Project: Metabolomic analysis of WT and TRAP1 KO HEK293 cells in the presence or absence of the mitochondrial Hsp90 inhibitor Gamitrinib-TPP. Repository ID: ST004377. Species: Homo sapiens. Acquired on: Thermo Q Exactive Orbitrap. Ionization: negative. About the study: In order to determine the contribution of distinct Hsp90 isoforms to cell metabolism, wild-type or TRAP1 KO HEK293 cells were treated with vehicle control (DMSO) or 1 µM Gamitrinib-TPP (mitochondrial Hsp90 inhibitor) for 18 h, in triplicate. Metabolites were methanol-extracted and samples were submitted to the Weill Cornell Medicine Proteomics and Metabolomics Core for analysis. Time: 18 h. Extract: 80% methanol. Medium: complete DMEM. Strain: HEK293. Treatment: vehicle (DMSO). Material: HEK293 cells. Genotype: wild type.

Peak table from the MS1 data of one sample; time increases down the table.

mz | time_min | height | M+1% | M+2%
215.093 | 11.33 | 2.9e4 | - | -
635.149 | 11.35 | 1.5e5 | 28 | -
222.098 | 11.35 | 9.3e4 | - | -
419.144 | 11.35 | 8.9e4 | - | -
150.002 | 11.35 | 7.9e4 | - | -
151.040 | 11.35 | 6.0e4 | - | -
350.041 | 11.35 | 5.8e4 | - | -
657.132 | 11.35 | 5.6e4 | - | -
410.062 | 11.35 | 5.2e4 | - | -
323.109 | 11.35 | 5.0e4 | - | -
244.001 | 11.35 | 4.8e4 | - | -
149.024 | 11.35 | 4.7e4 | - | -
123.902 | 11.35 | 3.8e4 | - | -
119.031 | 11.35 | 3.4e4 | - | -
149.061 | 11.35 | 3.2e4 | - | -
139.040 | 11.35 | 3.2e4 | - | -
221.067 | 11.35 | 3.0e4 | - | -
138.988 | 11.35 | 2.9e4 | - | -
156.042 | 11.35 | 2.7e4 | - | -
241.012 | 11.37 | 2.3e5 | - | -
159.066 | 11.37 | 1.9e5 | - | -
135.045 | 11.37 | 1.6e5 | - | -
106.041 | 11.37 | 7.7e4 | - | -
135.020 | 11.37 | 6.3e4 | - | -
573.174 | 11.37 | 4.2e4 | - | -
311.100 | 11.37 | 4.0e4 | - | -
151.051 | 11.37 | 4.0e4 | - | -
97.030 | 11.37 | 3.9e4 | - | -
158.989 | 11.37 | 3.8e4 | - | -
347.060 | 11.37 | 3.7e4 | - | -
449.154 | 11.37 | 3.5e4 | - | -
236.992 | 11.37 | 3.2e4 | - | -
182.046 | 11.37 | 3.1e4 | - | -
166.054 | 11.37 | 3.0e4 | - | -
205.072 | 11.39 | 4.2e5 | - | -
306.053 | 11.39 | 1.6e5 | - | -
299.025 | 11.39 | 1.6e5 | - | -
110.036 | 11.39 | 1.1e5 | - | -
187.061 | 11.39 | 1.0e5 | - | -
320.056 | 11.39 | 8.1e4 | - | -
287.101 | 11.39 | 7.3e4 | - | -
179.035 | 11.39 | 5.8e4 | - | -
217.072 | 11.39 | 5.5e4 | - | -
337.083 | 11.39 | 4.8e4 | - | -
403.060 | 11.39 | 4.4e4 | - | -
244.059 | 11.39 | 4.3e4 | - | -
167.046 | 11.39 | 3.5e4 | - | -
171.041 | 11.39 | 3.3e4 | - | -
231.088 | 11.39 | 2.9e4 | - | -
207.051 | 11.39 | 2.8e4 | - | -
304.061 | 11.41 | 4.4e5 | 11 | 103
324.083 | 11.41 | 2.2e5 | 17 | -
146.025 | 11.41 | 1.4e5 | - | -
344.033 | 11.41 | 8.5e4 | - | -
178.973 | 11.41 | 6.7e4 | - | -
254.079 | 11.41 | 6.3e4 | - | -
185.082 | 11.41 | 4.9e4 | - | -
298.028 | 11.41 | 4.4e4 | - | -
127.077 | 11.41 | 4.3e4 | - | -
91.030 | 11.41 | 4.2e4 | - | -
613.166 | 11.43 | 4.4e5 | 29 | 11
511.125 | 11.43 | 2.4e5 | 21 | -
76.521 | 11.43 | 2.1e5 | - | -
329.062 | 11.43 | 1.2e5 | - | -
401.130 | 11.43 | 9.3e4 | - | -
694.200 | 11.43 | 9.2e4 | - | -
608.215 | 11.43 | 7.4e4 | - | -
507.149 | 11.43 | 6.7e4 | - | -
169.040 | 11.43 | 6.5e4 | - | -
174.993 | 11.43 | 3.9e4 | - | -
877.273 | 11.43 | 3.7e4 | - | -
215.056 | 11.43 | 3.4e4 | - | -
78.959 | 11.45 | 3.0e5 | - | -
796.241 | 11.45 | 2.2e5 | 35 | -
243.099 | 11.45 | 1.8e5 | - | -
136.991 | 11.45 | 1.8e5 | - | -
338.066 | 11.45 | 1.7e5 | - | -
135.045 | 11.45 | 1.4e5 | - | -
225.065 | 11.45 | 1.1e5 | - | -
672.215 | 11.45 | 9.9e4 | - | -
818.223 | 11.45 | 9.7e4 | - | -
202.026 | 11.45 | 6.3e4 | - | -
401.102 | 11.45 | 5.5e4 | - | -
855.291 | 11.45 | 5.5e4 | - | -
330.054 | 11.45 | 4.9e4 | - | -
179.046 | 11.45 | 3.3e4 | - | -
229.060 | 11.45 | 3.2e4 | - | -
122.985 | 11.47 | 1.7e5 | - | -
156.005 | 11.47 | 1.3e5 | - | -
173.046 | 11.47 | 9.6e4 | - | -
243.077 | 11.47 | 7.8e4 | - | -
123.009 | 11.47 | 7.6e4 | - | -
979.315 | 11.47 | 6.2e4 | - | -
135.031 | 11.47 | 6.1e4 | - | -
343.995 | 11.47 | 5.7e4 | - | -
534.160 | 11.47 | 5.2e4 | - | -
169.062 | 11.47 | 4.6e4 | - | -
120.032 | 11.47 | 3.4e4 | - | -
140.010 | 11.47 | 3.4e4 | - | -
306.214 | 11.49 | 9.9e4 | - | -
280.036 | 11.49 | 6.7e4 | - | -
341.109 | 11.49 | 6.6e4 | - | -
337.094 | 11.49 | 6.0e4 | - | -
151.061 | 11.49 | 5.9e4 | - | -
306.043 | 11.49 | 5.7e4 | - | -
169.050 | 11.49 | 2.8e4 | - | -
383.131 | 11.51 | 1.5e5 | - | -
242.070 | 11.51 | 1.5e5 | - | -
351.094 | 11.51 | 1.2e5 | - | -
199.170 | 11.51 | 8.9e4 | - | -
819.274 | 11.51 | 7.6e4 | - | -
99.045 | 11.51 | 6.9e4 | - | -
307.034 | 11.51 | 6.2e4 | - | -
391.021 | 11.51 | 5.9e4 | - | -
841.261 | 11.51 | 4.9e4 | - | -
206.075 | 11.51 | 4.6e4 | - | -
241.981 | 11.51 | 4.4e4 | - | -
78.959 | 11.53 | 2.7e5 | - | -
219.039 | 11.53 | 1.0e5 | - | -
120.020 | 11.53 | 6.4e4 | - | -
159.103 | 11.53 | 5.6e4 | - | -
136.015 | 11.53 | 5.3e4 | - | -
258.062 | 11.53 | 4.1e4 | - | -
658.183 | 11.55 | 8.3e4 | - | -
157.006 | 11.55 | 7.5e4 | - | -
659.237 | 11.57 | 1.7e5 | - | -
128.030 | 11.57 | 1.4e5 | - | -
475.112 | 11.57 | 1.0e5 | - | -
468.129 | 11.57 | 9.2e4 | - | -
307.061 | 11.57 | 8.2e4 | - | -
100.040 | 11.57 | 6.5e4 | - | -
138.031 | 11.57 | 6.0e4 | - | -
497.094 | 11.57 | 5.8e4 | - | -
477.168 | 11.57 | 5.2e4 | - | -
322.114 | 11.57 | 4.6e4 | - | -
499.150 | 11.57 | 4.5e4 | - | -
593.147 | 11.59 | 4.5e5 | 26 | -
146.036 | 11.59 | 3.8e5 | - | -
126.031 | 11.59 | 2.1e5 | - | -
182.989 | 11.59 | 1.3e5 | - | -
431.091 | 11.59 | 1.3e5 | - | -
167.108 | 11.59 | 8.6e4 | - | -
776.222 | 11.59 | 8.5e4 | - | -
615.131 | 11.59 | 6.3e4 | - | -
117.075 | 11.59 | 3.3e4 | - | -
122.033 | 11.59 | 2.8e4 | - | -
146.057 | 11.61 | 2.5e5 | - | -
86.025 | 11.61 | 1.8e5 | - | -
196.029 | 11.61 | 1.2e5 | - | -
229.052 | 11.61 | 1.1e5 | - | -
193.035 | 11.61 | 1.1e5 | - | -
131.071 | 11.61 | 9.2e4 | - | -
128.039 | 11.61 | 6.9e4 | - | -
365.089 | 11.61 | 3.5e4 | - | -
128.072 | 11.61 | 3.2e4 | - | -
171.020 | 11.63 | 1.2e5 | - | -
488.162 | 11.63 | 9.1e4 | - | -
129.033 | 11.63 | 8.0e4 | - | -
301.081 | 11.63 | 7.6e4 | - | -
285.932 | 11.63 | 6.3e4 | - | -
82.030 | 11.63 | 6.2e4 | - | -
206.001 | 11.63 | 6.1e4 | - | -
111.045 | 11.63 | 2.8e4 | - | -
476.165 | 11.65 | 3.2e5 | - | -
289.060 | 11.65 | 1.9e5 | - | -
244.023 | 11.65 | 1.7e5 | - | -
204.005 | 11.65 | 1.7e5 | - | -
122.025 | 11.65 | 1.2e5 | - | -
228.037 | 11.65 | 1.1e5 | - | -
681.222 | 11.65 | 1.1e5 | - | -
245.971 | 11.65 | 1.0e5 | - | -
652.197 | 11.65 | 9.1e4 | - | -
463.138 | 11.65 | 8.9e4 | - | -
171.139 | 11.65 | 8.5e4 | - | -
252.001 | 11.65 | 6.9e4 | - | -
821.240 | 11.65 | 6.8e4 | - | -
244.014 | 11.65 | 6.7e4 | - | -
264.109 | 11.65 | 6.7e4 | - | -
145.014 | 11.65 | 6.6e4 | - | -
356.104 | 11.65 | 6.4e4 | - | -
433.113 | 11.65 | 6.2e4 | - | -
126.905 | 11.65 | 5.7e4 | - | -
216.013 | 11.65 | 5.1e4 | - | -
79.955 | 11.65 | 3.3e4 | - | -
441.099 | 11.66 | 2.7e5 | 29 | -
364.038 | 11.66 | 2.1e5 | - | -
135.045 | 11.66 | 1.6e5 | - | -
71.517 | 11.66 | 9.9e4 | - | -
246.099 | 11.66 | 8.8e4 | - | -
162.020 | 11.66 | 7.6e4 | - | -
595.169 | 11.66 | 7.6e4 | - | -
135.031 | 11.66 | 7.2e4 | - | -
331.117 | 11.66 | 7.1e4 | - | -
184.062 | 11.66 | 7.0e4 | - | -
197.097 | 11.66 | 6.9e4 | - | -
250.020 | 11.66 | 2.8e4 | - | -
283.264 | 11.68 | 2.3e5 | - | -
498.148 | 11.68 | 2.2e5 | - | -
331.055 | 11.68 | 2.0e5 | - | -
126.020 | 11.68 | 1.5e5 | - | -
